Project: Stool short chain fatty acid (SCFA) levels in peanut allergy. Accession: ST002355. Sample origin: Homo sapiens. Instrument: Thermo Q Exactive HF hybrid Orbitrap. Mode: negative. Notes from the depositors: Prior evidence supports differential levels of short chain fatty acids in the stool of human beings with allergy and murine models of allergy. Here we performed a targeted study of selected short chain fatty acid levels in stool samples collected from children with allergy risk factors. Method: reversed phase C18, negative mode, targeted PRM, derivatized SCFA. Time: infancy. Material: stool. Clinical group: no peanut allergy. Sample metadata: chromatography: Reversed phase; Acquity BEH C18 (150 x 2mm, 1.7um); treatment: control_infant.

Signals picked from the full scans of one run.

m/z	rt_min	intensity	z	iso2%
163.0393	4.02	2.3e4	-	-
269.2126	4.02	1.3e4	-	-
152.0345	4.02	1.0e4	-	-
179.0708	4.02	9.1e3	-	-
170.0816	4.02	9.0e3	-	-
308.0502	4.02	2.1e4	-	-
198.1131	4.02	1.9e4	-	-
161.0447	4.02	1.8e4	-	-
185.0814	4.02	1.8e4	-	-
220.0726	4.02	1.8e4	-	-
322.0659	4.02	1.6e4	-	-
206.0569	4.02	1.5e4	-	-
285.1287	4.02	1.5e4	-	-
211.0974	4.02	1.3e4	-	-
186.1131	4.02	1.3e4	-	-
199.0971	4.02	1.3e4	-	-
200.1288	4.02	1.3e4	-	-
192.0662	4.02	1.1e4	-	-
163.0142	4.02	8.5e3	-	-
224.0676	4.03	1.8e4	-	-
209.0665	4.03	1.8e4	-	-
291.1664	4.03	1.8e4	-	-
243.0814	4.03	1.7e4	-	-
282.1098	4.03	1.6e4	-	-
268.0943	4.03	1.4e4	-	-
171.0269	4.03	1.0e4	-	-
264.8820	4.04	1.7e4	-	-
417.8551	4.04	1.6e4	-	-
196.0692	4.04	1.6e4	-	-
344.8668	4.04	1.4e4	-	-
198.0726	4.04	1.4e4	-	-
237.8879	4.05	2.3e4	-	-
236.8778	4.05	2.2e4	-	-
397.8263	4.05	2.2e4	-	-
280.8251	4.05	2.2e4	-	-
385.8338	4.05	2.1e4	-	-
379.7867	4.05	2.0e4	-	-
388.8421	4.05	2.0e4	-	-
176.8835	4.05	1.9e4	-	-
189.8703	4.05	1.9e4	-	-
